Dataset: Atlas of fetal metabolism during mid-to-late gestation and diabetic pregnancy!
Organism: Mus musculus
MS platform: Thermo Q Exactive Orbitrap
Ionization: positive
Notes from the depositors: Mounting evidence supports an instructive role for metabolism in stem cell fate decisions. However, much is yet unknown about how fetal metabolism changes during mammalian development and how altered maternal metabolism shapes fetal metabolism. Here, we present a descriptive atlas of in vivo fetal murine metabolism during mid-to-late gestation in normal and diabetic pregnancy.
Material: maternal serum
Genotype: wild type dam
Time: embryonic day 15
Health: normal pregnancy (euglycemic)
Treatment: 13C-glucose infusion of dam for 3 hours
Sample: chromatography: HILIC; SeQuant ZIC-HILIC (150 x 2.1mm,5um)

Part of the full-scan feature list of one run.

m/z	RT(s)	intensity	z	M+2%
160.1327	751	9.8e3	-	-
185.1165	751	9.7e3	-	-
175.1490	754	1.1e5	-	-
175.1287	754	1.0e5	-	-
175.0864	754	1.0e5	1	-
175.1058	754	9.2e4	-	-
295.0764	754	7.0e4	-	-
175.1357	754	4.5e4	-	-
343.2050	754	4.2e4	-	-
253.0953	754	2.6e4	-	-
175.0823	754	2.4e4	-	-
180.1588	754	2.3e4	-	-
223.0958	754	2.3e4	-	-
313.0741	754	2.0e4	-	-
252.1432	754	1.6e4	-	-
379.0500	754	1.5e4	-	-
195.0873	754	1.4e4	-	-
171.1373	754	1.4e4	-	-
117.0698	754	1.1e4	-	-
168.0684	754	1.0e4	-	-
200.1830	754	9.7e3	-	-
386.2050	757	4.2e5	1	4
371.2109	757	4.1e5	1	-
219.0820	757	2.4e5	1	-
158.0919	757	2.0e5	1	-
219.1079	757	1.8e5	1	-
178.1283	757	1.4e5	1	-
523.3401	757	9.1e4	-	-
213.0739	757	8.8e4	-	-
393.1925	757	7.9e4	-	-
545.3218	757	7.0e4	-	-
130.0972	757	5.1e4	-	-
235.0557	757	4.1e4	-	-
201.1150	757	4.0e4	-	-
317.0584	757	3.2e4	-	-
408.1868	757	3.0e4	-	-
469.1882	757	2.8e4	-	-
235.0972	757	2.7e4	-	-
198.0965	757	2.2e4	-	-
391.0509	757	2.0e4	-	-
387.1846	757	1.8e4	-	-
375.0787	757	1.7e4	-	-
180.0736	757	1.6e4	-	-
415.1743	757	1.5e4	-	-
389.1260	757	1.4e4	-	-
491.1690	757	1.3e4	-	-
235.1683	757	1.3e4	-	-
142.0859	757	1.2e4	-	-
477.0268	757	1.1e4	-	-
139.0498	757	1.1e4	-	-
256.1743	757	9.7e3	-	-
175.1250	761	1.9e5	-	-
175.1036	761	6.1e4	-	-
175.1309	761	6.1e4	-	-
176.1464	761	4.2e4	-	-
144.9817	761	3.9e4	-	-
179.0898	761	3.9e4	-	-
259.0744	761	2.6e4	-	-
195.1222	761	2.4e4	-	-
177.1115	761	1.8e4	-	-
87.0787	761	1.6e4	-	-
73.0633	761	1.6e4	-	-
157.1079	761	1.5e4	-	-
190.0493	761	1.3e4	-	-
200.1182	761	1.3e4	-	-
280.1612	761	1.1e4	-	-
166.0858	761	9.7e3	-	-
158.0959	761	9.1e3	-	-
175.0576	764	4.0e5	-	-
175.1770	764	1.0e5	-	-
173.0920	764	3.8e4	-	-
475.0372	764	2.2e4	-	-
146.9799	764	1.9e4	-	-
178.0350	764	1.7e4	-	-
304.2469	764	1.5e4	-	-
143.0811	764	1.4e4	-	-
130.0496	764	1.4e4	-	-
176.0978	767	2.0e4	-	-
158.0807	767	2.0e4	-	-
243.1362	767	1.4e4	-	-
174.1272	767	1.0e4	-	-
204.1224	771	1.0e4	-	-
246.1326	771	9.4e3	-	-
280.9340	771	9.2e3	-	-
212.0103	774	3.1e4	-	-
146.0807	774	1.4e4	-	-
212.0741	774	1.0e4	-	-
189.1236	778	6.5e4	-	-
175.1821	778	3.2e4	-	-
189.1478	778	1.7e4	-	-
236.9974	778	1.7e4	-	-
390.9624	778	7.8e3	-	-
246.9212	778	7.7e3	-	-
189.2020	781	9.9e4	-	-
189.1524	781	3.8e4	-	-
189.1591	781	3.3e4	-	-
391.9590	781	2.7e4	1	-
189.1171	781	2.2e4	-	-
189.1207	781	2.1e4	-	-
302.9158	781	1.1e4	-	-
300.9273	781	1.1e4	-	-
115.0753	781	8.1e3	-	-
148.0963	781	6.8e3	-	-
211.1159	785	1.9e5	-	-
190.1312	785	1.5e5	-	-
144.1127	785	7.2e4	-	-
233.0977	785	4.6e4	-	-
400.2211	785	3.8e4	-	-
233.1235	785	2.4e4	-	-
172.1074	785	2.1e4	-	-
309.0922	785	2.0e4	-	-
257.1484	785	1.6e4	-	-
227.0895	785	1.5e4	-	-
170.1171	785	1.3e4	-	-
213.1589	785	1.3e4	-	-
203.1829	785	1.3e4	-	-
324.8976	785	9.7e3	-	-
215.1632	785	8.8e3	-	-
332.1840	785	7.7e3	-	-
186.1118	785	7.6e3	-	-
101.0711	785	6.9e3	-	-
331.0740	785	6.0e3	-	-
189.1631	788	1.0e5	-	-
189.0671	788	4.1e4	-	-
313.9820	788	2.9e4	-	-
396.9143	788	2.8e4	-	-
400.8860	788	2.5e4	-	-
189.1688	788	2.4e4	-	-
189.0980	788	2.1e4	-	-
244.9319	788	1.7e4	-	-
84.0812	788	1.4e4	-	-
380.8929	788	1.1e4	-	-
194.1381	788	1.0e4	-	-
139.1113	788	1.0e4	-	-
196.0799	788	9.4e3	-	-
392.2859	788	8.9e3	-	-
201.1590	788	8.6e3	-	-
244.1169	788	7.5e3	-	-
342.1686	788	6.5e3	-	-
189.1077	792	4.8e4	-	-
210.0602	792	1.9e4	-	-
402.8736	792	1.0e4	-	-
262.9428	792	8.8e3	-	-
173.1164	792	8.4e3	-	-
320.9262	792	7.5e3	-	-
295.9718	795	1.1e4	-	-
395.9179	798	7.7e3	-	-
444.8923	802	6.0e3	-	-
171.0530	802	5.2e3	-	-
206.1019	802	5.0e3	-	-
318.9375	806	2.0e4	-	-
198.9428	806	1.4e4	-	-
434.0368	806	7.9e3	-	-
399.8893	806	7.4e3	-	-
184.9656	806	6.4e3	-	-
142.9477	809	9.1e4	-	-
215.0154	809	8.8e4	-	-
322.9089	809	2.6e4	-	-
216.0187	809	2.5e4	-	-
212.1244	809	1.9e4	-	-
176.9610	809	1.2e4	-	-
212.1079	809	1.0e4	-	-
321.9124	809	7.8e3	-	-
167.1062	809	6.9e3	-	-
104.0593	809	4.9e3	-	-
112.0757	809	4.5e3	-	-
158.9215	813	1.2e4	-	-
212.0681	813	6.3e3	-	-
344.8907	813	5.5e3	-	-
262.9059	813	5.4e3	-	-
405.1982	813	5.4e3	-	-
202.1433	816	6.8e3	-	-
218.0255	816	5.9e3	-	-
205.1178	816	5.2e3	-	-
217.0223	819	1.7e4	-	-
165.1130	819	6.2e3	-	-
415.2094	819	4.2e3	-	-
212.1269	823	3.3e4	-	-
136.0423	823	1.3e4	-	-
212.0734	823	1.0e4	-	-
198.1484	823	5.6e3	-	-
187.0958	823	5.0e3	-	-
264.1582	823	4.6e3	-	-
288.1945	823	4.5e3	-	-
200.1639	823	4.2e3	-	-
315.1570	827	2.1e4	-	-
212.1179	827	1.0e4	-	-
89.0713	827	6.0e3	-	-
118.0514	827	5.7e3	-	-
117.1386	827	5.4e3	-	-
257.9318	830	4.0e5	-	-
262.8872	830	1.3e5	-	-
274.9582	830	1.2e5	-	-
284.8690	830	6.9e4	-	-
279.9137	830	6.8e4	-	-
76.0398	830	5.5e4	-	-
434.8902	830	5.3e4	-	-
212.0129	830	3.4e4	-	-
212.0860	830	2.7e4	-	-
417.8636	830	2.5e4	-	-
439.8458	830	2.3e4	-	-
306.8508	830	1.9e4	-	-
325.8954	830	1.6e4	-	-
300.8429	830	1.3e4	-	-
278.8610	830	1.2e4	-	-
469.0191	830	9.6e3	-	-
490.8910	830	8.4e3	-	-
514.8560	830	8.1e3	-	-
284.2936	830	5.2e3	-	-
315.0785	834	1.7e5	1	-
212.1048	834	2.7e4	-	-
180.0860	834	2.3e4	-	-
160.0963	834	1.7e4	-	-
230.9895	834	1.1e4	-	-
342.2008	834	9.2e3	-	-
171.0886	834	7.2e3	-	-
294.1001	834	6.3e3	-	-
190.1433	834	6.0e3	-	-
274.2728	834	5.5e3	-	-
215.1019	834	4.4e3	-	-
308.0896	837	2.6e4	-	-
251.0688	837	5.6e3	-	-
229.1537	837	5.0e3	-	-
337.8977	841	2.5e5	-	-
354.9242	841	1.8e5	-	-
342.8531	841	7.5e4	-	-
359.8795	841	7.5e4	-	-
364.8349	841	6.5e4	-	-
386.8166	841	2.0e4	-	-
284.1957	841	1.4e4	-	-
380.8088	841	1.0e4	-	-
358.8269	841	8.0e3	-	-
474.8698	841	7.3e3	-	-
142.1223	841	6.8e3	-	-
153.0905	841	6.6e3	-	-
177.0855	841	5.3e3	-	-
286.2001	841	5.0e3	-	-
91.0538	841	4.3e3	-	-
289.0474	844	9.3e3	-	-
123.1167	844	6.1e3	-	-
166.0971	844	5.1e3	-	-
161.0916	844	4.7e3	-	-
253.9663	844	4.6e3	-	-
86.0604	848	1.5e4	-	-
188.0913	848	4.5e3	-	-
186.1063	851	7.2e3	-	-
104.0988	851	5.6e3	-	-
382.1987	851	5.3e3	-	-
331.0008	851	4.8e3	-	-
330.2009	855	4.6e3	-	-
150.0757	859	5.9e3	-	-
278.2104	859	5.3e3	-	-
171.0532	859	4.9e3	-	-
171.1726	859	4.5e3	-	-
220.9245	862	3.0e4	-	-
117.0698	862	9.2e3	-	-
354.0345	862	8.5e3	-	-
104.0427	862	6.3e3	-	-
416.0264	862	5.1e3	-	-
198.1230	862	5.0e3	-	-
240.9241	862	4.5e3	-	-
300.2004	862	4.5e3	-	-
172.1690	862	4.4e3	-	-
236.1120	862	4.2e3	-	-
238.0007	862	4.1e3	-	-
212.0737	866	1.0e4	-	-
238.1791	866	7.9e3	-	-
235.1166	866	6.5e3	-	-
145.0967	866	6.3e3	-	-
95.0606	866	5.2e3	-	-
105.0741	869	1.8e4	-	-
212.1154	869	1.1e4	-	-
177.0541	869	6.8e3	-	-
278.9020	869	5.9e3	-	-
112.0757	869	5.2e3	-	-
242.1570	869	5.1e3	-	-
216.1224	869	4.7e3	-	-
249.1952	869	4.2e3	-	-
204.1589	869	3.9e3	-	-
338.8830	873	4.4e3	-	-
136.0211	876	4.2e4	-	-
200.1275	876	5.7e3	-	-
122.0810	880	4.2e4	-	-
277.0937	880	9.4e3	-	-
173.1360	880	8.1e3	-	-
427.9304	883	6.9e3	-	-
212.0609	887	3.7e4	-	-
164.0913	887	1.6e4	-	-
218.1379	887	6.4e3	-	-
124.0392	887	4.7e3	-	-
174.1484	887	4.6e3	-	-
261.1200	890	4.2e4	1	-
274.1749	890	6.8e3	-	-
344.8906	890	5.5e3	-	-
104.0593	890	5.4e3	-	-
401.8858	890	5.0e3	-	-
331.9429	894	1.0e4	-	-
347.9800	894	7.9e3	-	-
118.0515	894	6.1e3	-	-
335.9435	894	5.8e3	-	-
163.0748	894	4.8e3	-	-
136.0212	897	4.4e4	-	-
212.1290	897	3.8e4	-	-
212.1049	897	2.5e4	-	-
370.9805	897	2.4e4	-	-
311.9437	897	1.4e4	-	-
257.9665	897	1.1e4	-	-
377.9235	897	6.4e3	-	-
171.1719	897	5.9e3	-	-
394.9666	897	5.6e3	-	-
436.8570	897	5.2e3	-	-
545.9966	901	1.2e4	-	-
352.9700	901	9.2e3	-	-
218.9355	901	7.7e3	-	-
541.0412	901	6.5e3	-	-
262.1427	901	6.1e3	-	-
95.0606	901	4.8e3	-	-
286.2001	901	4.3e3	-	-
375.9358	904	3.8e4	1	-
212.0143	904	3.1e4	-	-
373.9436	904	2.2e4	-	-
256.9826	904	1.3e4	-	-
221.0162	904	1.2e4	-	-
352.9360	904	7.7e3	-	-
194.0976	904	7.6e3	-	-
313.9326	904	7.3e3	-	-
195.9766	904	5.8e3	-	-
147.1012	904	5.3e3	-	-
447.9238	904	5.2e3	-	-
346.9806	908	4.4e4	-	-
378.8990	908	3.1e4	-	-
172.0963	908	1.3e4	-	-
280.9825	908	1.2e4	-	-
294.0240	908	1.2e4	-	-
355.9434	908	7.4e3	-	-
334.9597	908	6.6e3	-	-
347.9645	908	6.2e3	-	-
186.1232	908	5.5e3	-	-
348.9773	908	4.9e3	-	-
299.9558	908	4.9e3	-	-
275.9558	908	4.8e3	-	-
264.1582	908	4.8e3	-	-
177.0855	908	4.7e3	-	-
274.9930	911	4.1e4	-	-
233.9669	911	2.1e4	-	-
277.9564	911	1.5e4	-	-
162.0701	911	1.2e4	-	-
212.1366	911	9.6e3	-	-
199.9969	911	6.9e3	-	-
193.0942	915	8.7e4	-	-
351.9359	915	5.5e4	-	-
136.0211	915	4.2e4	-	-
212.0838	915	3.2e4	-	-
212.0102	915	2.9e4	-	-
308.9985	915	7.3e3	-	-
223.9791	915	7.2e3	-	-
201.1229	915	6.0e3	-	-
189.1224	915	5.9e3	-	-
468.8525	915	5.5e3	-	-
453.8789	915	5.5e3	-	-
234.0762	918	3.6e5	1	-
209.0681	918	4.4e4	-	-
198.0003	918	4.3e4	-	-
250.9933	918	4.0e4	-	-
212.1744	918	3.2e4	-	-
269.0036	918	1.6e4	-	-
434.8652	918	9.0e3	-	-
390.8756	918	6.6e3	-	-
390.0110	918	5.0e3	-	-
91.0538	918	4.4e3	-	-
183.9742	918	4.1e3	-	-
251.9772	922	3.1e4	-	-
174.0004	922	2.3e4	-	-
173.0164	922	2.0e4	-	-
135.0663	922	1.6e4	-	-
432.8857	922	1.6e4	-	-
454.8673	922	1.5e4	-	-
203.0520	922	1.4e4	-	-
216.0472	922	1.3e4	-	-
275.9770	922	1.1e4	-	-
155.9897	922	7.3e3	-	-
414.8751	922	7.3e3	-	-
367.9097	922	6.6e3	-	-
275.9422	922	6.2e3	-	-
118.0508	922	6.1e3	-	-
251.9925	922	5.2e3	-	-
572.8240	922	5.0e3	-	-
181.1217	922	4.7e3	-	-
445.1629	922	4.1e3	-	-
197.0163	925	8.4e4	-	-
212.1771	925	2.9e4	-	-
452.8788	925	2.4e4	-	-
166.1069	925	1.3e4	-	-
240.0471	925	1.2e4	-	-
313.9536	925	9.3e3	-	-
538.8371	925	8.5e3	-	-
450.0088	925	7.9e3	-	-
199.9795	925	7.9e3	-	-
352.9195	925	7.5e3	-	-
316.9899	925	6.7e3	-	-
